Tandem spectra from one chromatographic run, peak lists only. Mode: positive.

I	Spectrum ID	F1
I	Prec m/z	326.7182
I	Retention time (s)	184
m/z	Int. %
310.2248	8
245.1431	10
244.1403	100
227.1134	34
213.1703	34
211.1549	14
197.1386	17
185.1750	65
183.1596	13
170.1466	8
169.1432	77
147.0858	89
130.0588	61
115.0953	7
86.1052	44
84.0530	13
72.0895	34
70.0742	71

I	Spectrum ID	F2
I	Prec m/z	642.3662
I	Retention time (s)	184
m/z	Int. %
473.2597	25
472.2566	100
455.2302	14
415.2334	10
375.2021	10
357.1902	14
356.1757	7
355.1749	38
341.1956	10
258.1197	7
245.1254	14
244.1402	38
227.1316	11
226.1292	81
198.1338	22
143.1273	7
115.0955	10
70.0740	10

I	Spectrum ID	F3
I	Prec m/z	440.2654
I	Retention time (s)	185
m/z	Int. %
391.2490	22
292.1774	12
256.1764	15
245.1416	17
244.1404	100
227.1142	15
226.1299	30
197.1386	16
169.1433	30
148.0691	19
147.0862	48
136.0848	41
130.0592	19
129.1113	63
115.0951	13
86.1045	23
84.0892	11
70.0745	31

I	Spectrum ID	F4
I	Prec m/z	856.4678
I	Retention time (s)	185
m/z	Int. %
856.4678	29
709.4101	8
645.3561	7
644.3531	36
643.3504	100
610.3394	13
497.2957	6
497.2525	7
496.2934	25
468.2980	6
398.2262	10
397.2224	47
369.2268	16
285.1388	6
284.1359	46
229.1654	7
214.1288	6
186.1336	8

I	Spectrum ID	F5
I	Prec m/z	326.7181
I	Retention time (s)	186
m/z	Int. %
310.2253	7
245.1436	10
244.1402	100
227.1132	32
213.1699	34
211.1545	13
197.1388	18
185.1747	65
183.1588	13
170.1465	7
169.1431	79
147.0858	92
130.0589	68
115.0954	7
86.1051	47
84.0531	13
72.0898	38
70.0741	74

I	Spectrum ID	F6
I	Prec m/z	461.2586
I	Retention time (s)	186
m/z	Int. %
230.1686	15
229.1654	100
205.1109	25
183.1588	4
158.1094	4
157.1068	43
104.0616	3
101.0794	5
70.0741	12

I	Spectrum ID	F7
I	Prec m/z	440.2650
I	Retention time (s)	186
m/z	Int. %
391.2495	40
294.1933	23
245.1407	27
244.1397	68
227.1145	45
226.1292	37
217.1432	40
199.1173	25
197.1392	25
169.1436	46
147.1223	27
147.0856	34
136.0844	100
130.0593	24
129.1116	81
120.0892	27
86.1047	26
70.0743	47

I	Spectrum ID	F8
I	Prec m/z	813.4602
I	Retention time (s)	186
m/z	Int. %
813.4611	35
598.3459	22
597.3432	59
579.3330	8
529.3232	30
528.3202	100
498.2729	10
496.2934	16
383.2057	15
359.2057	11
318.1784	42
313.2077	15
312.2042	88
294.1932	18
286.1513	13
217.1287	44
211.1542	29
183.1592	20

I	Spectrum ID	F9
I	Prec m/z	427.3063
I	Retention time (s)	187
m/z	Int. %
216.1526	12
215.1496	100
185.1748	15
169.1431	4
86.1050	9
72.0895	5
70.0740	14

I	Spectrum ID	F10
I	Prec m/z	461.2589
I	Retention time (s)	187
m/z	Int. %
251.1618	5
230.1685	14
229.1654	100
223.1659	9
205.1109	24
183.1594	7
158.1101	4
157.1066	45
110.0797	9
104.0616	4
101.0793	6
70.0742	17

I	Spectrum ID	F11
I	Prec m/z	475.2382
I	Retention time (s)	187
m/z	Int. %
230.1687	16
229.1656	100
219.0905	21
183.1594	5
172.0891	3
171.0861	30
159.0684	3
153.0753	4
104.0616	4
70.0740	11

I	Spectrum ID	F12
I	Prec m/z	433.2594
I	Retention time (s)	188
m/z	Int. %
334.1897	4
264.1532	17
263.1508	100
171.1232	4
169.1065	4
166.0968	4
143.1270	9
141.1112	7
136.0847	4
129.1119	4
120.0892	3
110.0797	4
86.1052	4
72.0893	5
70.0742	23

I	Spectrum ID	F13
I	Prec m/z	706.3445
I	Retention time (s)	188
m/z	Int. %
706.3456	4
430.2363	3
429.2320	23
428.2293	100
332.1769	4
331.1746	23
323.1833	5
279.1280	7
251.1326	9
234.1195	4
229.1652	7
226.1293	7
217.0923	3

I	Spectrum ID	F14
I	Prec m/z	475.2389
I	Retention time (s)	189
m/z	Int. %
230.1688	15
229.1659	100
219.0907	21
183.1594	6
172.0894	3
171.0863	33
159.0686	4
153.0757	5
104.0616	4
70.0742	14

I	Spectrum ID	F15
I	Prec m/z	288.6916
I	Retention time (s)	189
m/z	Int. %
251.1618	17
224.1689	5
223.1665	43
206.1387	4
179.1473	4
178.1440	41
138.0756	5
116.0796	22
111.0830	6
110.0801	100
95.0693	5
86.1055	6
70.0743	15

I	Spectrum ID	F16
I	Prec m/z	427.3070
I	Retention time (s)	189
m/z	Int. %
284.1355	16
229.1650	8
216.1531	11
215.1503	100
199.1557	14
185.1752	16
183.1588	9
171.1592	23
169.1429	6
167.0907	6
155.0908	11
129.1120	12
120.0899	6
116.0794	9
110.0802	8
86.1054	23
72.0901	14
70.0743	22

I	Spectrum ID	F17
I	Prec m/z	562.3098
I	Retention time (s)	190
m/z	Int. %
360.2094	8
316.1458	5
230.1690	14
229.1659	100
203.1132	14
185.1023	22
175.1179	12
141.0753	3
130.0955	6
104.0616	13
70.0742	7

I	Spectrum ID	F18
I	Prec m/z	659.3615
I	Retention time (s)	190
m/z	Int. %
659.3626	3
490.2552	6
489.2523	20
415.2497	4
392.1970	7
387.2542	4
268.1779	11
246.1287	13
245.1255	100
218.1477	3
217.1445	21
171.1230	4
70.0743	5

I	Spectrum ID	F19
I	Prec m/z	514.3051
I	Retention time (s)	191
m/z	Int. %
230.1691	15
229.1660	100
187.0819	13
183.1594	4
159.0863	14
72.0900	4
70.0743	8

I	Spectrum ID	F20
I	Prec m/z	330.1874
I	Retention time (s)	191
m/z	Int. %
268.1801	12
245.1258	77
227.1142	15
225.1087	15
218.1462	10
217.1442	96
171.1226	50
169.1447	10
169.1066	29
148.0694	14
143.1271	52
141.1112	44
130.0735	21
130.0620	16
120.0897	66
110.0804	17
72.0902	33
70.0740	100

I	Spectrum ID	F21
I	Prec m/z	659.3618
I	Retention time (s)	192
m/z	Int. %
659.3626	3
490.2553	5
489.2521	18
415.2498	4
392.1967	7
387.2541	4
268.1777	10
246.1286	13
245.1254	100
218.1475	4
217.1445	23
171.1228	4
70.0741	6

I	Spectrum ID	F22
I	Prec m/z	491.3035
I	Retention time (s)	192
m/z	Int. %
263.1510	4
235.1554	16
230.1690	15
229.1660	100
183.1593	3
137.0884	4
136.0850	41
70.0743	11

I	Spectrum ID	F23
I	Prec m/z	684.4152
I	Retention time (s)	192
m/z	Int. %
684.4158	4
456.3064	4
455.3032	13
427.3078	6
357.2356	11
356.2323	49
329.1953	8
244.1485	12
243.1455	88
231.1277	12
230.1248	100
215.1500	16
213.0978	7
185.1753	5
133.0701	3
86.1053	8

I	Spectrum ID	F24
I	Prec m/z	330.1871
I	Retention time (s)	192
m/z	Int. %
268.1793	13
245.1253	85
227.1131	16
225.1070	10
218.1468	12
217.1447	91
171.1232	33
169.1446	10
169.1074	28
148.0701	17
143.1272	54
141.1115	38
130.0594	15
120.0897	75
110.0798	9
84.0530	14
72.0897	35
70.0746	100

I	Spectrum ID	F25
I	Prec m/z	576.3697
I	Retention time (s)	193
m/z	Int. %
576.3712	25
461.3041	15
327.2245	9
326.2211	41
252.1645	14
251.1620	80
245.1256	12
229.1660	27
224.1690	14
223.1665	100
212.1579	10
211.1549	73
184.1626	8
183.1595	60
178.1441	17
138.0756	8
116.0797	15
110.0801	36

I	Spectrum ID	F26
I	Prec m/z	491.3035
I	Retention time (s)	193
m/z	Int. %
263.1512	5
235.1555	16
230.1689	15
229.1660	100
183.1594	3
137.0883	4
136.0850	48
70.0741	14

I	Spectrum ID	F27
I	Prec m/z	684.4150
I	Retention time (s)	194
m/z	Int. %
684.4158	3
456.3060	3
455.3027	13
427.3071	6
357.2354	12
356.2321	51
342.2161	3
329.1956	8
244.1480	13
243.1455	96
231.1275	12
230.1248	100
215.1498	18
213.0978	8
185.1752	5
133.0701	3
86.1054	9
70.0740	3

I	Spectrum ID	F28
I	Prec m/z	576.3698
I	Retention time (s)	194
m/z	Int. %
576.3705	22
461.3037	15
327.2239	10
326.2205	43
252.1652	14
251.1618	83
245.1255	10
244.1415	12
229.1658	17
224.1694	15
223.1662	100
212.1583	10
211.1551	78
183.1593	62
178.1436	17
138.0753	9
116.0798	17
110.0800	38

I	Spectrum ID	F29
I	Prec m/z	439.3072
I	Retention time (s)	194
m/z	Int. %
327.2235	13
326.2209	82
244.1783	3
230.1696	14
229.1655	100
211.1550	18
195.1229	5
184.1637	3
183.1592	22
136.0856	4
129.1116	6
126.0633	7
120.0908	4
110.0802	5
98.0691	8
86.1049	12
70.0744	23

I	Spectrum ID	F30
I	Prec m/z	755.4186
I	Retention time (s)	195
m/z	Int. %
755.4188	14
553.3538	5
527.2648	12
441.2701	24
440.2670	91
423.2404	6
413.2188	7
343.2118	10
316.1639	11
309.1618	7
244.1409	21
230.1690	13
229.1660	100
213.1166	8
212.1139	70
184.1185	13
167.0916	6
86.1052	8

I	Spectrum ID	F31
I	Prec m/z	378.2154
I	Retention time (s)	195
m/z	Int. %
309.1587	46
229.1658	99
212.1139	79
203.0770	44
201.1343	39
195.0866	24
184.1181	46
183.1590	20
175.0818	37
173.1387	41
167.0916	100
157.0711	57
147.0856	14
130.0731	23
125.0797	21
115.0592	17
86.1052	66
70.0743	91

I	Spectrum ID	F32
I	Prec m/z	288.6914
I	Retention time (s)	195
m/z	Int. %
251.1631	16
224.1708	4
223.1670	37
206.1399	5
181.1186	3
179.1476	5
178.1440	40
138.0749	5
120.0890	4
116.0794	20
111.0838	5
110.0804	100
95.0694	4
86.1054	6
70.0736	16

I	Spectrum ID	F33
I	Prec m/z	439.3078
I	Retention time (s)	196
m/z	Int. %
327.2248	13
326.2208	76
244.1777	8
230.1689	12
229.1659	100
226.1671	6
217.1427	6
211.1548	13
183.1600	23
142.1317	5
129.1114	11
126.0648	8
120.0894	5
110.0801	7
98.0692	6
86.1058	16
84.0900	5
70.0740	27

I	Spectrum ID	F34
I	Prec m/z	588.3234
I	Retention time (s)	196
m/z	Int. %
588.3234	23
392.1966	10
374.1850	11
327.1879	11
326.1846	61
264.1543	18
263.1516	100
211.1550	5
209.1029	23
198.1425	10
197.1391	71
183.1602	6
181.1073	17
170.1470	10
169.1435	90
166.0962	31
120.0897	8
70.0742	15

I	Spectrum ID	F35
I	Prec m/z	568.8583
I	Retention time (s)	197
m/z	Int. %
567.3342	3
553.3544	4
469.2662	9
468.2631	33
440.2675	4
340.2197	4
339.2172	19
243.1478	5
231.1280	12
230.1252	100
227.1328	4
226.1301	31
213.0982	16
198.1348	6
133.0703	8
129.1117	8
115.0958	3
70.0744	9

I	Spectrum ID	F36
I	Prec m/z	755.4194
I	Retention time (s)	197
m/z	Int. %
755.4206	11
527.2654	9
441.2702	21
440.2674	79
413.2197	7
343.2126	9
316.1645	10
309.1620	7
301.1639	11
244.1410	8
243.1459	6
230.1695	13
230.1252	12
229.1663	100
213.1167	7
212.1141	69
184.1186	13
86.1053	7

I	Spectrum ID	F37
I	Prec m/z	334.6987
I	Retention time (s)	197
m/z	Int. %
309.1574	19
239.1509	13
229.1661	40
212.1142	44
202.1375	9
201.1345	100
195.0879	18
184.1185	28
183.1601	8
183.1240	6
167.0917	48
166.0960	6
156.1120	46
141.1119	22
125.0801	23
88.0480	7
86.1056	32
70.0743	43

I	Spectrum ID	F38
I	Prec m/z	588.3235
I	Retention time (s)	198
m/z	Int. %
588.3233	22
374.1859	10
327.1869	10
326.1855	53
264.1548	19
263.1519	100
229.1662	10
211.1565	11
209.1030	22
198.1411	10
197.1395	64
183.1593	12
181.1077	21
169.1436	90
166.0962	30
120.0898	11
110.0799	14
70.0744	18

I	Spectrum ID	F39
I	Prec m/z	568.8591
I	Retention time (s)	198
m/z	Int. %
553.3554	4
469.2664	9
468.2637	34
440.2679	5
340.2196	4
339.2173	21
243.1485	4
231.1281	13
230.1254	100
227.1334	5
226.1304	35
213.0985	16
198.1351	7
133.0704	8
129.1118	10
115.0959	4
86.1055	4
70.0743	11

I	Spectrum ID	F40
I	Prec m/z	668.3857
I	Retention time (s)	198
m/z	Int. %
441.2708	13
440.2678	48
423.2416	5
343.2125	9
326.1857	7
309.1607	7
264.1469	3
230.1697	14
229.1665	100
213.1173	7
212.1144	58
201.1344	11
195.0873	6
184.1186	12
167.0919	7
70.0745	6

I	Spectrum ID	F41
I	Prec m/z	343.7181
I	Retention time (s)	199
m/z	Int. %
311.1963	13
310.2121	6
229.1665	30
217.1452	17
215.1445	8
214.1414	100
197.1141	33
186.1452	33
169.1188	58
157.1186	16
155.0923	25
154.1076	8
140.0920	7
127.0962	22
120.0899	9
115.0956	6
112.0962	39
70.0743	61

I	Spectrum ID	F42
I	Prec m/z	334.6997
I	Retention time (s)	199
m/z	Int. %
309.1570	20
239.1511	16
229.1669	36
212.1142	38
202.1375	7
201.1348	100
195.0868	25
184.1176	31
183.1600	12
167.0927	56
156.1126	54
153.0764	8
141.1122	24
125.0801	22
110.0794	8
88.0477	11
86.1055	56
70.0741	60

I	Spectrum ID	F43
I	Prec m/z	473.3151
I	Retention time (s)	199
m/z	Int. %
244.1496	13
243.1457	74
231.1815	27
230.1703	5
229.1661	51
219.0911	9
216.1542	12
215.1504	100
197.1397	12
183.1596	9
171.0869	18
129.1116	5
118.0953	8
116.0796	5
102.0647	13
87.1091	5
86.1058	62
70.0746	13

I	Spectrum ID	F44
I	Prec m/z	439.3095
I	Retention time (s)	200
m/z	Int. %
439.3104	7
326.2223	15
324.2430	11
230.1707	6
229.1669	37
212.1590	12
211.1558	85
184.1635	13
183.1603	100
126.0648	5
116.0800	16
98.0690	3
86.1056	14
70.0747	18

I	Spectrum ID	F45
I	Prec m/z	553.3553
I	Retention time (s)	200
m/z	Int. %
327.2254	20
326.2223	100
325.2016	3
269.1738	3
230.1695	11
229.1668	75
228.1465	8
212.1149	3
200.1508	26
195.1237	4
186.1345	8
183.1245	3
155.1278	5
141.1121	4
126.0645	4
110.0807	5
86.1059	5
70.0746	6

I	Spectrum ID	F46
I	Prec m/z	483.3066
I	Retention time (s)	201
m/z	Int. %
426.2890	9
409.2591	13
391.2509	15
312.2079	11
308.2117	22
294.1944	9
244.1776	9
217.1472	7
216.1532	16
215.1511	100
211.1562	31
195.1236	8
183.1602	32
155.0918	11
129.1111	9
126.0643	8
86.1055	17
70.0745	23

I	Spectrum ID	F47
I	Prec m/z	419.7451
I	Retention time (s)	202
m/z	Int. %
399.2202	23
365.2349	15
338.2426	10
337.2393	42
252.1472	29
245.1413	39
240.1835	20
231.1292	10
230.1262	91
218.1490	11
217.1458	61
213.0991	28
183.1606	53
155.0923	100
133.0708	16
127.0965	20
120.0904	14
70.0747	50

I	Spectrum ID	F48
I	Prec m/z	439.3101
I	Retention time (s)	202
m/z	Int. %
439.3099	6
326.2216	14
324.2443	9
230.1708	6
229.1669	46
213.1706	4
212.1596	13
211.1561	81
185.1763	8
184.1630	12
183.1605	100
126.0642	5
116.0802	20
98.0692	4
86.1059	16
70.0747	20

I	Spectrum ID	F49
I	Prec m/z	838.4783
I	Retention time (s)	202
m/z	Int. %
838.4786	100
741.4214	8
610.3669	11
609.3639	27
595.3513	34
594.3484	97
581.3685	7
577.3210	8
366.2377	13
365.2348	58
338.2425	9
337.2391	46
252.1473	11
245.1412	12
230.1260	26
217.1455	7
183.1604	8
155.0924	7

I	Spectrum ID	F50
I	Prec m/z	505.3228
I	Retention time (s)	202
m/z	Int. %
249.1730	14
230.1706	15
229.1672	100
183.1605	5
137.0890	3
136.0857	35
86.1056	6
70.0746	10

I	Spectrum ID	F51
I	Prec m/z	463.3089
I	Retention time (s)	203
m/z	Int. %
453.3011	14
340.2209	10
339.2185	40
231.1820	8
227.1345	13
226.1310	100
215.1515	8
198.1357	24
197.1397	10
183.1604	7
129.1121	38
118.0957	11
115.0961	18
102.0643	11
86.1057	35
84.0901	10
84.0534	8
70.0745	9

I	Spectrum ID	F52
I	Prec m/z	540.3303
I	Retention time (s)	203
m/z	Int. %
537.3248	16
409.2620	17
391.2515	10
312.2076	8
308.2121	18
228.1465	11
216.1542	13
215.1512	100
211.1564	11
201.1540	10
200.1512	78
195.1246	9
183.1609	12
183.1241	15
155.1287	21
141.1124	11
86.1058	14
70.0751	14

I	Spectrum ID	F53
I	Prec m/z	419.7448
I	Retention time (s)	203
m/z	Int. %
399.2214	25
365.2345	13
338.2437	11
337.2382	39
252.1477	27
245.1411	36
240.1829	18
231.1285	11
230.1263	85
218.1492	12
217.1461	74
213.0993	26
183.1605	60
155.0921	100
133.0708	15
127.0962	21
120.0904	16
70.0745	50

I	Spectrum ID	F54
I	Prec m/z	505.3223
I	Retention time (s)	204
m/z	Int. %
249.1726	14
230.1709	14
229.1674	100
183.1605	7
137.0891	3
136.0861	36
110.0809	4
86.1056	7
70.0747	10

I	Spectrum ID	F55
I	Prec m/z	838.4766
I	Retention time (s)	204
m/z	Int. %
838.4786	94
741.4222	8
610.3672	11
609.3641	29
595.3503	36
594.3484	100
581.3675	8
577.3213	8
428.2333	10
366.2379	13
365.2351	64
338.2422	9
337.2393	52
252.1474	11
245.1418	13
230.1262	30
183.1606	9
155.0921	8

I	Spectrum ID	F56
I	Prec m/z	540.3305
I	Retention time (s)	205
m/z	Int. %
537.3253	14
409.2622	15
391.2513	11
312.2067	8
308.2117	18
228.1472	11
216.1542	13
215.1513	100
211.1563	13
201.1538	10
200.1513	78
195.1243	10
183.1605	14
183.1241	14
155.1285	21
141.1126	12
86.1058	16
70.0746	15

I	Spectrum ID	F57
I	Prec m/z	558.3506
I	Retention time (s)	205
m/z	Int. %
361.2113	25
360.2082	100
264.1557	15
263.1525	85
199.1557	5
195.1243	4
171.1606	7
126.0650	4
70.0746	6

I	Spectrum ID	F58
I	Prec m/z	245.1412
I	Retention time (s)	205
m/z	Int. %
245.1407	5
217.1474	6
172.1232	15
155.0880	7
154.0845	100
153.0767	8
137.0786	3
120.0907	71
112.0358	4
103.0634	8
98.0690	15
70.0749	13

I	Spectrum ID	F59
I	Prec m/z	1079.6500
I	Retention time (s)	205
m/z	Int. %
1079.6514	96
866.5104	16
865.5112	31
854.5206	12
853.5176	45
852.5154	100
764.4593	10
639.3783	10
638.3763	29
636.3959	7
620.3638	6
537.3253	10
427.2749	8
409.2621	10
325.2020	6
308.2112	15
228.1466	7
215.1513	5

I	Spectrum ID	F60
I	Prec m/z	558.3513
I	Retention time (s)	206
m/z	Int. %
361.2117	24
360.2086	100
264.1561	16
263.1527	88
229.1670	3
199.1559	5
195.1248	5
171.1603	7
126.0649	5
70.0748	7

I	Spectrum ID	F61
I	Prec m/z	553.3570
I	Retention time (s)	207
m/z	Int. %
360.2083	26
327.2255	20
326.2229	100
263.1527	27
230.1708	10
229.1674	71
228.1473	6
201.1513	3
201.1373	3
200.1513	22
195.1252	5
183.1246	3
155.1288	4
126.0650	5
86.1059	3
70.0750	8

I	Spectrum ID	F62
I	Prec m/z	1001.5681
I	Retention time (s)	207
m/z	Int. %
1001.5689	100
788.4301	18
787.4296	41
779.4977	36
731.4083	23
730.4051	52
710.4352	14
680.4261	30
617.3181	31
582.3929	23
581.3898	74
567.3366	19
421.1906	43
310.2272	16
292.1441	23
215.1513	20
197.1406	15
169.1443	12

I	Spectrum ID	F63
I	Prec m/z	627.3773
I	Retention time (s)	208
m/z	Int. %
627.3776	21
530.3214	10
399.2218	5
384.2505	23
383.2474	100
337.2409	6
287.1947	6
286.1915	39
270.1597	4
252.1487	5
245.1422	18
230.1712	10
229.1680	75
218.1495	4
217.1466	23
155.0927	23
127.0971	5
70.0749	6

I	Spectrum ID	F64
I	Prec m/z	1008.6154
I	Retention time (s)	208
m/z	Int. %
1008.6148	93
781.5059	11
780.5020	46
779.4998	100
751.5035	9
682.4341	5
681.4294	25
680.4265	63
652.4321	9
581.3549	14
568.3405	10
567.3380	34
468.2660	16
438.2911	11
339.2194	10
325.2032	9
230.1267	12
226.1317	8

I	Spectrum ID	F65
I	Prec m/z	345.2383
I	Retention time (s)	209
m/z	Int. %
330.2099	6
252.1669	6
251.1643	55
234.1370	4
229.1684	16
224.1717	10
223.1684	84
206.1414	7
183.1612	8
179.1485	6
178.1457	43
166.0726	5
138.0770	9
116.0801	4
111.0837	5
110.0812	100
86.1060	6
70.0748	21

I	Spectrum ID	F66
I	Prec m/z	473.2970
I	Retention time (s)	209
m/z	Int. %
376.2409	6
245.1425	10
230.1717	15
229.1682	100
218.1501	6
217.1465	36
183.1609	5
120.0907	10
70.0747	17

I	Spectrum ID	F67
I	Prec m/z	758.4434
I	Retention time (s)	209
m/z	Int. %
758.4436	12
659.3710	4
589.3336	15
588.3311	39
491.2743	9
471.2472	4
415.2552	5
387.2592	5
345.2030	19
344.2003	100
268.1812	12
247.1438	5
245.1426	13
229.1320	5
227.1167	24
217.1473	18
199.1208	8
70.0751	5

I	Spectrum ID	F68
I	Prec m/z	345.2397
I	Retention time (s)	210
m/z	Int. %
330.2102	5
252.1680	6
251.1650	47
234.1386	4
229.1691	15
224.1717	9
223.1695	76
211.1575	3
206.1423	7
183.1620	6
179.1495	5
178.1463	39
166.0730	5
138.0772	8
111.0846	6
110.0816	100
86.1064	6
70.0750	21

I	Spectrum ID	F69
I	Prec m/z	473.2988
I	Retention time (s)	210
m/z	Int. %
376.2424	7
245.1436	10
230.1720	14
229.1688	100
218.1507	6
217.1468	36
211.1581	3
183.1616	9
120.0916	12
86.1063	4
70.0749	18

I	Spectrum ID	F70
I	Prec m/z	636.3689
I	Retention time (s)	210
m/z	Int. %
541.8309	4
377.2090	9
376.2062	41
358.2312	8
280.1534	4
279.1503	22
262.1780	4
262.1416	13
261.1746	17
261.1387	75
234.1459	17
233.1795	19
233.1427	100
211.1580	4
136.0868	9
120.0912	16
116.0810	13
70.0747	8

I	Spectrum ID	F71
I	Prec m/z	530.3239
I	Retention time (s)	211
m/z	Int. %
530.3245	3
376.2438	4
302.1675	6
284.1559	7
274.1714	3
230.1725	14
229.1695	100
217.1478	3
183.1623	3
156.0967	5
155.0937	50
127.0977	31
120.0916	7
70.0753	9

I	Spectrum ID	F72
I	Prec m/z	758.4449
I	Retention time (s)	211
m/z	Int. %
758.4457	11
659.3726	4
589.3351	14
588.3322	37
491.2749	8
471.2481	4
415.2560	4
387.2602	5
345.2038	18
344.2009	100
326.1894	4
268.1817	11
247.1443	5
245.1431	13
229.1325	5
227.1172	23
217.1477	17
199.1212	7

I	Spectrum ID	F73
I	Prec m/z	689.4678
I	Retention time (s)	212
m/z	Int. %
689.4686	38
462.3149	5
461.3113	18
440.3168	7
439.3142	26
344.2011	5
342.2581	4
252.1687	7
251.1659	50
249.1137	5
230.1728	13
229.1694	100
224.1721	6
223.1696	39
211.1581	14
183.1622	11
178.1466	5
110.0816	16

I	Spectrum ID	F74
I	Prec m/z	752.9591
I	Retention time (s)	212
m/z	Int. %
751.4026	12
653.3942	14
638.3820	11
588.3322	34
491.2747	9
489.2595	12
453.2698	17
344.2010	100
340.1805	21
326.1899	10
268.1818	12
245.1432	14
229.1693	12
227.1175	26
226.1333	11
217.1480	19
215.1535	45
199.1214	9

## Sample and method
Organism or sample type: Staphylococcus aureus
MS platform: maXis
Preparation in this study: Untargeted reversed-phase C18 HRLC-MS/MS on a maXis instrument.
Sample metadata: medium: RPMI; method: RP-C18 untargeted LC-MS/MS, maXis
Title: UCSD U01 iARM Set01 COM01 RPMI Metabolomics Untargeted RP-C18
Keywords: UCSD U01
